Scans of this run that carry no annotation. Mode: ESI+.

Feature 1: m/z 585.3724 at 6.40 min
[263.201,5.47]
[295.174,5.60]
[312.177,19.62]
[313.183,100.00]
[314.185,16.96]
[315.180,10.75]
[345.155,98.78]
[346.158,19.25]
[347.154,11.70]
[585.372,8.26]

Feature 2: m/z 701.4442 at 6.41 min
[158.963,2.57]
[226.952,13.29]
[294.946,2.02]
[362.932,4.21]
[701.436,100.00]

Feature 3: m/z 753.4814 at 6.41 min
[585.285,3.28]
[711.380,3.50]
[753.471,100.00]

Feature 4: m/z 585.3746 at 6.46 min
[263.199,6.40]
[295.173,6.95]
[312.174,20.45]
[313.183,96.97]
[314.185,17.92]
[345.155,100.00]
[346.157,15.37]
[347.154,6.90]
[474.313,6.28]
[530.379,4.86]

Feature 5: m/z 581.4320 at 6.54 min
[263.195,5.49]
[291.231,8.58]
[313.183,100.00]
[314.183,23.13]
[315.180,7.56]
[341.214,85.96]
[342.216,20.14]
[343.212,3.78]
[345.155,3.58]
[579.457,5.42]

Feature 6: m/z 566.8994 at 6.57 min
[226.950,51.71]
[263.196,8.80]
[264.212,7.64]
[265.218,22.13]
[329.182,11.97]
[497.365,100.00]
[498.367,30.42]
[499.369,11.97]

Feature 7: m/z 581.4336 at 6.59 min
[263.202,4.00]
[291.229,7.59]
[313.183,92.75]
[314.185,19.87]
[315.178,5.98]
[341.214,100.00]
[342.216,20.68]
[343.213,7.39]

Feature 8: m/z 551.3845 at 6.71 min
[313.181,100.00]
[507.362,44.81]

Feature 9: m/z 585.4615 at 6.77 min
[583.471,100.00]

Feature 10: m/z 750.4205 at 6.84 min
[693.351,13.34]
[694.356,5.94]
[695.351,4.12]
[709.382,100.00]
[710.384,45.19]
[711.383,47.19]
[712.383,13.60]

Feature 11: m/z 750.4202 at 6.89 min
[693.352,9.55]
[694.351,4.01]
[695.357,4.78]
[709.385,100.00]
[710.386,46.00]
[711.385,51.32]
[712.386,11.75]

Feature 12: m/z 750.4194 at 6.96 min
[693.350,8.12]
[694.351,3.32]
[695.348,4.80]
[709.382,100.00]
[710.383,39.72]
[711.382,43.43]
[712.380,9.66]

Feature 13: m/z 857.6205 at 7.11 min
[226.950,9.09]
[608.397,4.03]
[727.500,5.55]
[754.489,3.95]
[755.502,100.00]
[756.506,62.26]
[757.507,23.97]
[758.515,7.02]
[813.581,7.02]
[814.585,4.35]

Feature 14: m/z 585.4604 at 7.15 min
[529.384,5.15]
[583.437,19.10]
[585.453,100.00]

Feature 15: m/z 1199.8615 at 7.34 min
[537.398,100.00]
[538.401,26.22]
[539.398,6.96]
[685.440,22.66]
[686.441,10.16]

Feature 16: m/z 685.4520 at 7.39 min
[685.440,100.00]

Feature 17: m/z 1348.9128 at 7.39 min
[685.437,100.00]
[686.441,76.46]
[687.444,16.83]

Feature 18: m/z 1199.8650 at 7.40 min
[537.395,100.00]
[538.399,26.56]
[539.398,9.50]
[685.436,25.88]
[686.437,11.60]

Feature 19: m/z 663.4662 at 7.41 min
[327.078,14.29]
[383.143,36.50]
[439.205,70.41]
[440.208,22.52]
[495.266,100.00]
[496.267,35.96]
[551.327,95.02]
[552.331,38.06]
[607.394,68.46]
[608.397,24.45]

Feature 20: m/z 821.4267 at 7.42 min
[685.436,100.00]
[686.439,43.77]
[687.443,10.23]

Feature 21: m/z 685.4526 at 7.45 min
[685.441,100.00]

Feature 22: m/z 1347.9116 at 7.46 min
[685.442,100.00]
[686.442,56.64]
[687.446,12.35]

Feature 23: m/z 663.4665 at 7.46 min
[327.078,16.83]
[383.143,39.04]
[439.206,89.94]
[440.207,25.37]
[495.268,100.00]
[496.267,39.18]
[551.328,80.27]
[552.330,32.35]
[607.395,63.43]
[608.399,32.93]

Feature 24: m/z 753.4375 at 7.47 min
[685.440,100.00]
[686.440,54.20]
[687.444,10.12]

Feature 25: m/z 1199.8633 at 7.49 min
[537.395,100.00]
[538.399,26.56]
[539.396,9.64]
[685.436,28.54]
[686.437,14.55]

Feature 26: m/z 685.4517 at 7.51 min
[685.440,100.00]

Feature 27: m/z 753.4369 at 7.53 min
[685.438,100.00]
[686.438,52.78]
[687.445,11.58]

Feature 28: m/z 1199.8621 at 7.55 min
[537.394,100.00]
[538.400,30.96]
[539.399,12.07]
[685.439,36.47]
[686.439,15.94]
[687.442,4.35]

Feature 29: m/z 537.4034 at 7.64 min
[535.400,100.00]

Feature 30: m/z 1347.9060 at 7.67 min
[685.438,100.00]
[686.440,49.05]
[687.447,10.28]

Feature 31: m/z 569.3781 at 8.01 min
[158.958,13.53]
[226.951,100.00]
[567.475,16.03]

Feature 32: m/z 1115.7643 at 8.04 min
[226.951,7.27]
[362.929,6.98]
[430.914,16.77]
[569.370,100.00]
[570.374,21.07]
[571.364,9.27]
[572.377,4.81]

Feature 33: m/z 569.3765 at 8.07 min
[158.963,21.11]
[226.954,100.00]

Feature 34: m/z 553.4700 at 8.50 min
[313.181,58.80]
[550.633,100.00]

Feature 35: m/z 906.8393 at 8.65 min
[226.951,100.00]
[294.942,11.69]
[362.926,81.30]
[430.912,97.36]
[431.915,11.46]
[498.901,20.35]
[566.883,17.79]
[634.875,10.29]
[702.859,5.64]
[770.844,4.94]

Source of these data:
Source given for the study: Marine Actinomycetes
MS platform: micrOTOF-Q II
Preparation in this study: Small-scale cultures extracted with ethyl acetate/methanol; analysed by LC-MS on a micrOTOF-Q II.
Run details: extract: ethyl acetate/methanol; material: culture extract; medium: ISP2
Project: 1000Actinomycetes-EthylAcetate
